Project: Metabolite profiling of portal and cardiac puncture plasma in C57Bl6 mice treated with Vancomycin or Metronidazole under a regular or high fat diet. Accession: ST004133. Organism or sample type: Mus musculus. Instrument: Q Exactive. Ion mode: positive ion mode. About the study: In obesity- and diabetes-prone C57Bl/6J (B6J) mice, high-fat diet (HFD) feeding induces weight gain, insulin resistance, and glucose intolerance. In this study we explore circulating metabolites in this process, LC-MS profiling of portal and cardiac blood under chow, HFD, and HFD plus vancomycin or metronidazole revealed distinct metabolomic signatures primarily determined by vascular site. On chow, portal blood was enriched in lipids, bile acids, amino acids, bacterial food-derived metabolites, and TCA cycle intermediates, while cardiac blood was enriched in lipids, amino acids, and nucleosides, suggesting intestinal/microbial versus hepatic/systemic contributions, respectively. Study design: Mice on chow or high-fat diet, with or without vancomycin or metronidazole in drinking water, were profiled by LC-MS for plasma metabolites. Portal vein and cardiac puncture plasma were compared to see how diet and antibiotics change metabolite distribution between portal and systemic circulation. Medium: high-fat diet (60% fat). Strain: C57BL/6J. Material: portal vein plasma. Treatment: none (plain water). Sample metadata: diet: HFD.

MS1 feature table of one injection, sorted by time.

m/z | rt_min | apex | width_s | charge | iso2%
100.075 | 1.90 | 5.8e5 | 3 | - | -
393.163 | 1.90 | 5.6e5 | 2 | - | -
359.157 | 1.90 | 3.2e5 | 2 | - | -
85.028 | 1.90 | 3.0e5 | 2 | - | -
259.208 | 1.90 | 2.0e5 | 2 | - | -
232.153 | 1.91 | 1.5e6 | 2 | - | -
81.069 | 1.91 | 1.1e6 | 4 | - | -
209.077 | 1.91 | 1.0e6 | 2 | - | -
313.160 | 1.91 | 5.2e5 | 2 | - | -
95.085 | 1.91 | 2.0e6 | 2 | - | -
105.069 | 1.91 | 1.3e6 | 2 | - | -
258.168 | 1.91 | 1.2e6 | 2 | 1 | -
414.171 | 1.91 | 1.2e6 | 2 | 1 | -
432.182 | 1.91 | 9.3e5 | 2 | - | -
237.147 | 1.91 | 7.9e5 | 3 | - | -
127.111 | 1.91 | 7.0e5 | 2 | - | -
167.106 | 1.91 | 6.1e5 | 6 | - | -
303.178 | 1.91 | 5.8e5 | 3 | - | -
133.064 | 1.91 | 5.6e5 | 2 | - | -
79.054 | 1.91 | 5.3e5 | 3 | - | -
149.095 | 1.91 | 4.2e5 | 3 | - | -
346.166 | 1.91 | 3.7e5 | 2 | - | -
359.204 | 1.91 | 2.7e5 | 2 | - | -
178.085 | 1.91 | 2.7e5 | 2 | - | -
431.225 | 1.91 | 2.2e5 | 1 | - | -
639.908 | 1.91 | 2.1e5 | 2 | - | -
195.101 | 1.92 | 2.7e6 | 2 | 1 | -
177.090 | 1.92 | 2.4e6 | 2 | 1 | -
394.350 | 1.92 | 7.7e5 | 2 | - | -
191.106 | 1.92 | 7.3e5 | 3 | - | -
125.059 | 1.92 | 7.2e5 | 3 | - | -
257.137 | 1.92 | 6.9e5 | 6 | - | -
166.085 | 1.92 | 6.7e5 | 3 | - | -
212.091 | 1.92 | 5.5e5 | 5 | - | -
422.381 | 1.92 | 4.7e5 | 2 | - | -
210.111 | 1.92 | 4.5e5 | 2 | - | -
366.318 | 1.92 | 4.2e5 | 2 | - | -
336.323 | 1.92 | 4.0e5 | 2 | - | -
97.064 | 1.92 | 4.0e5 | 2 | - | -
233.173 | 1.92 | 3.2e5 | 2 | - | -
229.178 | 1.92 | 2.5e5 | 2 | - | -
371.121 | 1.92 | 2.3e5 | 2 | - | -
403.147 | 1.92 | 2.2e5 | 2 | - | -
294.189 | 1.92 | 1.2e6 | 2 | - | -
408.365 | 1.92 | 6.3e5 | 2 | 1 | -
139.075 | 1.92 | 5.9e5 | 8 | - | -
494.189 | 1.92 | 3.4e5 | 2 | - | -
306.188 | 1.92 | 3.4e5 | 3 | - | -
299.145 | 1.92 | 3.1e5 | 2 | - | -
156.073 | 1.92 | 2.9e5 | 2 | - | -
172.169 | 1.92 | 2.4e5 | 3 | - | -
223.168 | 1.92 | 2.0e5 | 3 | - | -
615.428 | 1.93 | 2.6e6 | 2 | 1 | -
277.162 | 1.93 | 2.2e6 | 2 | 1 | -
402.085 | 1.93 | 1.9e6 | 2 | 1 | -
226.179 | 1.93 | 1.3e6 | 3 | 1 | -
784.659 | 1.93 | 1.1e6 | 2 | 1 | -
289.162 | 1.93 | 1.0e6 | 2 | 1 | -
234.132 | 1.93 | 1.0e6 | 3 | - | -
380.334 | 1.93 | 8.8e5 | 2 | - | -
386.140 | 1.93 | 8.2e5 | 2 | - | -
700.566 | 1.93 | 7.4e5 | 2 | 1 | -
669.457 | 1.93 | 6.1e5 | 2 | - | -
247.189 | 1.93 | 5.7e5 | 2 | - | -
253.118 | 1.93 | 5.3e5 | 2 | - | -
347.158 | 1.93 | 4.1e5 | 3 | - | -
407.276 | 1.93 | 4.0e5 | 2 | 1 | -
215.163 | 1.93 | 3.9e5 | 3 | - | -
540.231 | 1.93 | 3.6e5 | 2 | - | -
716.560 | 1.93 | 3.0e5 | 2 | - | -
363.217 | 1.93 | 2.7e5 | 2 | - | -
405.126 | 1.93 | 2.4e5 | 3 | - | -
466.407 | 1.93 | 2.4e5 | 1 | - | -
270.204 | 1.93 | 2.3e5 | 2 | - | -
143.106 | 1.93 | 2.2e5 | 3 | - | -
494.225 | 1.93 | 2.0e5 | 2 | - | -
333.142 | 1.93 | 2.9e6 | 2 | 1 | -
480.275 | 1.93 | 2.7e6 | 2 | 1 | -
214.179 | 1.93 | 2.6e6 | 2 | 1 | -
357.276 | 1.93 | 2.0e6 | 2 | 1 | -
244.189 | 1.93 | 1.7e6 | 2 | 1 | -
76.272 | 1.93 | 1.6e6 | 2 | - | -
410.324 | 1.93 | 1.6e6 | 2 | 1 | -
389.151 | 1.93 | 1.5e6 | 2 | 1 | 27
755.553 | 1.93 | 1.3e6 | 2 | 1 | -
198.075 | 1.93 | 1.1e6 | 2 | - | -
220.117 | 1.93 | 9.2e5 | 2 | - | -
76.271 | 1.93 | 8.9e5 | 2 | - | -
211.168 | 1.93 | 8.0e5 | 2 | - | -
280.173 | 1.93 | 6.7e5 | 2 | - | -
424.360 | 1.93 | 6.2e5 | 2 | - | -
302.230 | 1.93 | 5.9e5 | 2 | - | -
203.090 | 1.93 | 5.8e5 | 5 | - | -
738.528 | 1.93 | 5.8e5 | 2 | 1 | -
193.158 | 1.93 | 5.4e5 | 2 | - | -
256.225 | 1.93 | 5.3e5 | 2 | - | -
708.445 | 1.93 | 5.3e5 | 3 | 1 | -
263.147 | 1.93 | 5.1e5 | 2 | - | -
76.384 | 1.93 | 5.0e5 | 2 | - | -
359.121 | 1.93 | 5.0e5 | 2 | - | -
438.376 | 1.93 | 4.7e5 | 2 | - | -
462.264 | 1.93 | 4.4e5 | 2 | - | -
377.168 | 1.93 | 4.4e5 | 2 | - | -
345.142 | 1.93 | 4.2e5 | 2 | - | -
756.627 | 1.93 | 3.8e5 | 2 | - | -
205.106 | 1.93 | 3.7e5 | 2 | - | -
154.085 | 1.93 | 3.7e5 | 3 | - | -
198.111 | 1.93 | 3.6e5 | 2 | - | -
389.266 | 1.93 | 3.2e5 | 2 | - | -
782.643 | 1.93 | 3.0e5 | 2 | 1 | -
417.182 | 1.93 | 2.9e5 | 2 | - | -
375.287 | 1.93 | 2.9e5 | 2 | - | -
344.094 | 1.93 | 2.8e5 | 2 | - | -
197.153 | 1.93 | 2.7e5 | 3 | - | -
209.152 | 1.93 | 2.6e5 | 2 | - | -
200.091 | 1.93 | 2.6e5 | 1 | - | -
346.145 | 1.93 | 2.6e5 | 2 | - | -
183.077 | 1.93 | 2.5e5 | 1 | - | -
249.132 | 1.93 | 2.4e5 | 2 | - | -
219.158 | 1.93 | 2.2e5 | 2 | - | -
472.225 | 1.93 | 2.2e5 | 1 | - | -
179.142 | 1.93 | 2.1e5 | 3 | - | -
734.571 | 1.93 | 2.1e5 | 2 | - | -
164.106 | 1.93 | 2.0e5 | 3 | - | -
331.126 | 1.93 | 1.9e5 | 4 | - | -
352.303 | 1.93 | 1.7e5 | 1 | - | -
347.121 | 1.93 | 1.6e5 | 4 | - | -
349.137 | 1.93 | 1.6e5 | 3 | - | -
182.080 | 1.93 | 1.6e5 | 3 | - | -
361.137 | 1.93 | 1.6e6 | 2 | 1 | -
424.303 | 1.93 | 5.2e5 | 2 | - | -
452.391 | 1.93 | 4.8e5 | 2 | - | -
682.281 | 1.93 | 4.6e5 | 2 | - | -
152.070 | 1.93 | 4.4e5 | 4 | - | -
175.147 | 1.93 | 4.3e5 | 2 | - | -
531.307 | 1.93 | 4.1e5 | 3 | - | -
258.058 | 1.93 | 4.1e5 | 2 | - | -
370.059 | 1.93 | 4.1e5 | 2 | - | -
342.064 | 1.93 | 4.1e5 | 2 | - | -
242.173 | 1.93 | 3.5e5 | 2 | - | -
223.987 | 1.93 | 3.3e5 | 15 | - | -
190.143 | 1.93 | 2.8e5 | 2 | - | -
356.264 | 1.93 | 2.8e5 | 2 | - | -
511.346 | 1.93 | 2.6e5 | 2 | - | -
212.163 | 1.93 | 2.4e5 | 2 | - | -
482.402 | 1.93 | 2.3e5 | 2 | - | -
244.226 | 1.93 | 2.2e5 | 3 | - | -
515.312 | 1.93 | 2.2e5 | 2 | - | -
431.274 | 1.93 | 1.8e5 | 1 | - | -
543.373 | 1.93 | 1.8e5 | 2 | - | -
326.303 | 1.93 | 1.8e5 | 2 | - | -
171.614 | 1.93 | 1.7e5 | 2 | - | -
495.060 | 1.93 | 1.6e5 | 8 | - | -
526.216 | 1.93 | 1.6e5 | 2 | - | -
313.116 | 1.93 | 1.6e5 | 2 | - | -
196.059 | 1.93 | 1.5e5 | 3 | - | -
163.132 | 1.94 | 1.5e6 | 24 | 1 | -
668.453 | 1.94 | 1.1e6 | 2 | - | -
288.215 | 1.94 | 6.2e5 | 3 | - | -
232.042 | 1.94 | 5.9e5 | 1 | - | -
242.210 | 1.94 | 5.9e5 | 3 | - | -
496.270 | 1.94 | 5.3e5 | 2 | 1 | -
150.091 | 1.94 | 4.4e5 | 2 | - | -
181.025 | 1.94 | 4.3e5 | 3 | - | -
287.194 | 1.94 | 4.1e5 | 2 | - | -
559.170 | 1.94 | 3.3e5 | 2 | - | -
198.052 | 1.94 | 3.0e5 | 2 | - | -
287.084 | 1.94 | 2.7e5 | 1 | - | -
256.189 | 1.94 | 2.3e5 | 3 | - | -
115.075 | 1.94 | 2.1e5 | 3 | - | -
363.152 | 1.94 | 1.9e5 | 3 | - | -
198.148 | 1.94 | 1.6e5 | 3 | - | -
129.090 | 1.94 | 1.6e5 | 2 | - | -
373.271 | 1.94 | 1.9e6 | 3 | 1 | -
246.058 | 1.94 | 1.5e6 | 2 | - | -
391.281 | 1.94 | 1.0e6 | 3 | 1 | -
71.085 | 1.94 | 9.5e5 | 3 | - | -
173.116 | 1.94 | 6.9e5 | 5 | - | -
347.219 | 1.94 | 3.5e5 | 2 | - | -
216.158 | 1.94 | 3.1e5 | 3 | - | -
216.194 | 1.94 | 3.0e5 | 2 | - | -
273.068 | 1.94 | 2.3e5 | 1 | - | -
172.132 | 1.94 | 2.3e5 | 5 | - | -
353.230 | 1.94 | 1.6e5 | 2 | - | -
617.433 | 1.94 | 1.6e5 | 2 | - | -
355.261 | 1.95 | 1.1e6 | 3 | - | -
131.533 | 1.95 | 4.5e5 | 3 | - | -
274.199 | 1.95 | 3.3e5 | 4 | - | -
224.184 | 1.95 | 2.7e5 | 4 | - | -
514.281 | 1.95 | 2.0e5 | 1 | - | -
132.101 | 1.95 | 1.6e5 | 6 | - | -
112.111 | 1.95 | 1.7e5 | 3 | - | -
319.126 | 1.95 | 1.7e5 | 2 | - | -
158.026 | 1.96 | 1.3e6 | 5 | - | -
304.298 | 1.96 | 5.4e5 | 5 | - | -
283.173 | 1.96 | 3.7e5 | 13 | - | -
111.020 | 1.96 | 2.8e5 | 4 | - | -
685.124 | 1.96 | 2.6e5 | 4 | - | -
184.132 | 1.96 | 1.5e5 | 3 | - | -
261.131 | 1.96 | 2.3e5 | 5 | - | -
